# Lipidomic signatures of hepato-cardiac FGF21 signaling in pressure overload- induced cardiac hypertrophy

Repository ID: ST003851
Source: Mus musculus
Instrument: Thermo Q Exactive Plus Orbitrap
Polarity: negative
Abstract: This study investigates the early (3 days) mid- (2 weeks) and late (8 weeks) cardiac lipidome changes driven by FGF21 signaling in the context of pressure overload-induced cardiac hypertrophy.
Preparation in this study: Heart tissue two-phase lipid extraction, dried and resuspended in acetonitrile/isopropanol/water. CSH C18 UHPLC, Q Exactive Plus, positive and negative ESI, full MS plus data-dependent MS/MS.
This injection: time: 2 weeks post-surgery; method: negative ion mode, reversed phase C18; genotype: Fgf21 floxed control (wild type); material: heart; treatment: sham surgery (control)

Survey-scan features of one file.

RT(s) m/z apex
286 939.5962 6.7e4
287 884.4192 9.5e4
287 298.8657 6.8e4
287 367.0205 6.6e4
287 933.4232 2.5e5
287 314.8610 1.2e5
287 265.0106 9.3e4
287 187.1060 8.3e4
287 413.0059 6.7e4
287 675.0474 6.3e4
288 860.5458 1.7e5
288 259.0010 1.5e5
288 186.9978 1.0e5
288 230.9879 7.1e4
288 331.0029 6.9e4
289 212.9102 3.4e5
289 938.5935 9.1e4
289 245.0042 8.4e4
289 767.4882 6.6e4
289 220.8868 1.7e5
289 212.9973 8.9e4
289 320.9982 7.3e4
290 359.8461 1.4e5
290 243.9135 8.2e4
291 734.4779 7.8e4
291 194.9879 8.5e4
291 435.0276 7.2e4
291 183.8551 7.1e4
292 334.8244 7.3e4
293 834.5306 2.3e5
293 409.3118 1.7e5
293 825.5391 1.2e5
294 224.9957 6.3e4
295 874.5621 3.5e5
295 971.4599 1.5e5
295 363.0095 7.9e4
295 230.9881 7.9e4
295 185.0021 6.4e4
296 415.0214 1.0e5
296 287.0127 7.6e4
296 459.0278 6.5e4
296 445.0121 6.4e4
296 339.0088 1.1e5
296 795.5193 8.8e4
296 245.0041 7.9e4
297 230.9879 8.4e4
297 567.0283 6.6e4
298 276.9915 8.6e4
298 762.5087 8.4e4
298 970.4613 8.3e4
298 984.4428 7.2e4
300 245.0040 7.3e4
301 856.5510 1.8e5
301 938.5234 6.8e4
301 972.4781 6.4e4
301 973.4760 1.1e5
301 722.4989 7.7e4
302 245.0037 6.4e4
303 821.5353 8.2e4
303 303.0074 7.0e4
303 810.5305 6.3e4
303 431.0330 6.6e4
303 334.8242 6.3e4
303 313.8631 6.3e4
304 597.0187 6.6e4
304 195.0063 6.5e4
305 772.4937 1.6e5
305 212.9973 1.3e5
305 651.0283 6.4e4
305 749.5458 1.5e5
305 1047.4915 9.0e4
305 473.2829 8.0e4
305 837.5187 7.1e4
305 297.0170 6.7e4
305 169.0070 6.7e4
306 804.4988 1.4e5
307 336.9934 6.7e4
307 773.5255 7.8e4
307 577.0319 7.5e4
307 221.0036 6.4e4
308 322.7982 7.0e4
309 245.0041 1.1e5
309 295.0014 6.8e4
309 963.5262 6.4e4
309 341.8579 3.0e5
309 331.8293 7.9e4
309 563.0335 6.4e4
310 860.5459 2.8e5
310 212.9972 1.0e5
310 356.9082 6.7e4
310 789.5269 6.3e4
310 507.0284 6.3e4
310 997.4755 2.0e5
310 343.8534 1.1e5
310 916.5334 8.3e4
310 541.0309 7.6e4
310 746.4778 6.4e4
311 806.4987 3.3e5
311 858.5662 1.1e5
312 996.4767 9.5e4
